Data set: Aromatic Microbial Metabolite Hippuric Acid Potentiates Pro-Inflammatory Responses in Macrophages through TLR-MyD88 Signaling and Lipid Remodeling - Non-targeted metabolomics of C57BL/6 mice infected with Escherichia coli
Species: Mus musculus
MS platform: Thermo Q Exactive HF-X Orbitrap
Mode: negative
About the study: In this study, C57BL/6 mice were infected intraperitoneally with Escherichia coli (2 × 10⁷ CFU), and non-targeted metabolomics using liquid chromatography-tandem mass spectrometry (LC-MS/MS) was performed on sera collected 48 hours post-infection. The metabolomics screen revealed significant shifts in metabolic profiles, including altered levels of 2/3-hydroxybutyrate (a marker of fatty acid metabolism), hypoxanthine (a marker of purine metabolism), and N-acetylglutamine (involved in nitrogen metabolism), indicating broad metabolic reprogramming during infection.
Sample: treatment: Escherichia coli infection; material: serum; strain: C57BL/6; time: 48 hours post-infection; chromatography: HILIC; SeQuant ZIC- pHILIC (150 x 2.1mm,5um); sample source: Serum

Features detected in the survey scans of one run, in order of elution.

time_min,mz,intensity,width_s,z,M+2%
6.34,191.0198,1.4e6,10,-,-
6.34,340.0101,2.7e5,30,-,-
6.36,179.0211,3.3e6,7,1,-
6.36,138.0196,3.2e6,24,-,-
6.36,168.0500,5.6e5,159,-,-
6.38,151.0261,1.2e6,8,-,-
6.40,254.0155,3.2e5,20,-,-
6.40,236.9469,2.2e5,29,-,-
6.42,128.0353,2.0e6,11,-,-
6.42,76.9701,9.8e5,14,-,-
6.42,167.0576,6.6e5,171,-,-
6.43,179.0211,3.6e6,20,-,-
6.43,87.0452,1.6e6,5,-,-
6.45,91.0221,2.5e6,30,-,-
6.45,281.2487,1.8e6,5,1,-
6.45,279.2330,1.2e6,5,1,-
6.45,151.0261,1.2e6,12,1,-
6.45,73.0295,9.7e5,55,-,-
6.45,216.0990,4.7e5,36,-,-
6.45,327.2331,4.6e5,6,-,-
6.47,172.9579,8.6e5,17,-,-
6.47,241.1083,3.7e5,25,-,-
6.49,242.9874,4.7e5,17,-,-
6.49,223.0281,2.1e5,12,-,-
6.51,138.0196,3.0e6,52,-,-
6.51,101.0607,1.6e6,26,-,-
6.51,75.0087,1.5e6,18,-,-
6.51,96.9773,5.9e5,152,-,-
6.51,345.0124,2.8e5,14,-,-
6.51,123.9020,2.8e5,17,-,-
6.53,87.0451,1.4e6,28,-,-
6.53,76.9700,1.0e6,5,-,-
6.53,244.9853,4.8e5,16,-,-
6.53,136.0403,2.1e5,14,-,-
6.62,197.8079,1.1e6,5,-,-
6.62,162.8391,8.3e5,5,-,-
6.62,195.8108,7.0e5,5,-,-
6.62,199.8050,5.3e5,5,-,-
6.64,135.0298,2.3e6,7,-,-
6.64,252.8842,8.0e5,37,-,-
6.64,254.8822,7.6e5,36,-,-
6.64,308.0776,2.1e5,19,-,-
6.66,105.0192,1.0e6,7,-,-
6.68,93.0346,4.2e6,33,-,-
6.68,263.0396,2.3e5,11,-,-
6.70,154.0575,2.2e6,16,-,-
6.70,84.0091,1.8e6,43,-,-
6.70,148.0437,5.3e5,16,-,-
6.70,372.9708,3.1e5,33,-,-
6.70,222.0983,2.9e5,14,-,-
6.70,218.0670,2.0e5,21,-,-
6.72,260.1139,1.5e6,8,1,-
6.72,76.9700,1.0e6,12,-,-
6.72,258.0749,5.4e5,14,-,-
6.72,208.9858,4.7e5,44,-,-
6.72,137.9866,4.5e5,51,-,-
6.72,194.9058,4.0e5,41,-,-
6.74,187.0724,2.0e6,10,-,-
6.74,196.0649,1.1e6,11,-,-
6.74,188.0676,6.9e5,6,-,-
6.74,111.0087,3.3e5,79,-,-
6.74,329.1032,2.5e5,9,-,-
6.75,154.0370,6.4e5,60,-,-
6.75,254.9811,3.7e5,16,-,-
6.77,105.0192,1.4e6,7,1,-
6.77,174.0600,1.1e6,7,1,-
6.77,174.9566,4.7e5,34,-,-
6.77,359.1250,4.3e5,8,-,-
6.79,76.9700,9.4e5,11,-,-
6.79,152.9958,4.6e5,41,-,-
6.79,417.1154,3.4e5,8,-,-
6.79,252.9830,2.9e5,16,-,-
6.79,226.0125,2.6e5,39,-,-
6.79,269.9918,2.3e5,18,-,-
6.81,157.1233,2.0e6,38,-,-
6.81,160.8420,1.9e6,3,-,-
6.81,162.8391,1.9e6,3,-,-
6.81,155.0462,1.7e6,12,1,-
6.81,197.8079,1.4e6,3,-,-
6.81,195.8108,9.9e5,3,-,-
6.81,199.8049,6.9e5,3,-,-
6.83,135.0299,4.0e6,11,-,-
6.83,145.0618,3.3e6,7,1,-
6.83,230.1034,1.0e6,10,1,-
6.83,171.0411,4.8e5,10,-,-
6.83,267.9939,2.2e5,16,-,-
6.83,347.0220,2.0e5,11,-,-
6.83,98.0372,2.0e5,10,-,-
6.85,197.0819,2.7e6,9,1,-
6.85,188.0677,2.4e6,9,1,-
6.85,130.9571,9.4e5,9,-,-
6.85,224.0444,5.5e5,9,-,-
6.85,366.1042,2.6e5,10,-,-
6.85,226.0415,2.0e5,8,-,-
6.87,210.9316,3.0e6,15,-,-
6.89,121.0294,1.7e6,25,-,-
6.89,128.0352,1.4e6,6,-,-
6.89,154.0369,5.9e5,7,-,-
6.89,142.9985,3.2e5,52,-,-
6.89,294.9933,3.2e5,37,-,-
6.89,232.0827,2.5e5,8,-,-
6.89,302.0552,2.3e5,19,-,-
6.90,246.0573,3.6e6,17,-,-
6.90,203.0826,3.0e6,5,-,-
6.90,160.8420,2.4e6,3,-,-
6.90,162.8391,2.3e6,5,-,-
6.90,191.0198,2.1e6,34,-,-
6.90,102.0560,1.6e6,12,1,-
6.90,348.0872,1.2e6,11,1,-
6.90,197.8079,1.2e6,5,-,-
6.90,170.9969,1.1e6,78,-,-
6.90,300.0395,9.9e5,55,-,-
6.90,195.8109,9.2e5,5,-,-
6.90,177.0404,9.0e5,17,-,-
6.90,175.0723,6.6e5,8,-,-
6.90,199.8050,5.0e5,5,-,-
6.90,241.1083,4.7e5,10,-,-
6.90,153.0920,4.3e5,12,-,-
6.90,173.5399,2.9e5,14,-,-
6.90,632.1739,2.5e5,87,-,-
6.92,181.0367,2.3e6,6,1,-
6.92,187.0975,7.8e5,12,1,-
6.92,264.0878,5.3e5,7,-,-
6.92,294.0985,2.0e5,8,-,-
6.94,134.8946,2.2e6,18,-,-
6.94,149.0454,2.0e6,7,-,-
6.94,130.0872,1.9e6,12,-,-
6.96,96.9769,6.2e5,5,-,-
6.96,495.1196,6.1e5,12,1,-
6.96,96.9678,2.8e5,10,-,-
6.98,94.9251,1.3e6,14,-,-
6.98,202.1198,6.5e5,17,-,-
6.98,336.8985,4.8e5,73,-,-
6.98,283.0299,3.7e5,9,-,-
6.98,192.0336,2.5e5,27,-,-
7.00,293.1145,2.9e6,9,1,-
7.00,197.8079,2.6e6,5,-,-
7.00,195.8108,1.8e6,5,-,-
7.00,130.9572,1.8e6,11,-,-
7.00,128.0353,1.3e6,40,-,-
7.00,153.0305,1.1e6,12,-,-
7.00,199.8050,1.1e6,5,-,-
7.00,76.9700,9.3e5,17,-,-
7.00,132.9542,6.8e5,24,-,-
7.00,154.0370,5.6e5,25,-,-
7.00,187.0724,5.1e5,5,-,-
7.00,125.0355,4.7e5,7,-,-
7.00,242.0783,3.6e5,9,-,-
7.00,81.0458,3.5e5,9,-,-
7.00,209.0303,3.1e5,57,-,-
7.00,116.0505,2.4e5,11,-,-
7.02,279.0390,2.1e5,12,-,-
7.02,261.0412,2.0e5,12,-,-
7.04,119.0349,3.1e6,8,-,-
7.04,101.0607,1.3e6,10,-,-
7.04,239.0594,6.3e5,10,1,34
7.04,134.8647,3.1e5,39,-,-
7.05,171.1027,2.1e6,9,1,-
7.05,84.0091,1.6e6,12,-,-
7.05,209.9342,1.2e6,30,1,34
7.05,131.0461,1.0e6,6,-,-
7.05,236.0599,3.2e5,11,-,-
7.07,196.0649,2.3e6,17,1,-
7.07,330.9190,1.9e6,20,1,39
7.07,286.9120,1.8e6,33,-,-
7.07,94.9251,1.7e6,25,-,-
7.07,312.9085,1.4e6,33,1,44
7.07,258.9211,1.2e6,22,-,-
7.07,232.9247,1.1e6,19,-,-
7.07,167.0228,1.1e6,4,-,-
7.07,288.9091,7.4e5,34,-,-
7.07,198.9543,5.8e5,30,-,-
7.07,242.1035,5.7e5,22,1,-
7.07,276.9316,4.6e5,18,-,-
7.07,311.9121,3.7e5,29,-,-
7.07,146.0822,3.7e5,10,-,-
7.07,212.9285,3.2e5,24,-,-
7.07,164.8395,2.9e5,17,-,-
7.07,651.1436,2.9e5,29,-,-
7.07,259.9207,2.2e5,18,-,-
7.07,185.0819,2.2e5,30,-,-
7.07,244.1191,2.0e5,82,-,-
7.09,160.8420,3.1e6,3,-,-
7.09,162.8391,3.0e6,3,-,-
7.09,197.8080,2.4e6,3,-,-
7.09,92.9280,2.1e6,29,-,-
7.09,195.8109,1.6e6,3,-,-
7.09,75.0087,1.4e6,27,-,-
7.09,199.8051,1.1e6,3,-,-
7.09,164.8361,1.0e6,13,-,-
7.09,251.0773,8.4e5,7,1,-
7.09,179.0211,7.1e5,8,-,-
7.09,315.0723,6.6e5,8,1,-
7.09,188.0928,5.6e5,41,-,-
7.09,329.9227,4.9e5,18,-,-
7.09,252.9417,3.3e5,18,-,-
7.09,257.9249,3.2e5,21,-,-
7.09,215.0329,2.9e5,30,-,-
7.09,273.1013,2.8e5,29,-,-
7.09,240.0548,2.4e5,9,-,-
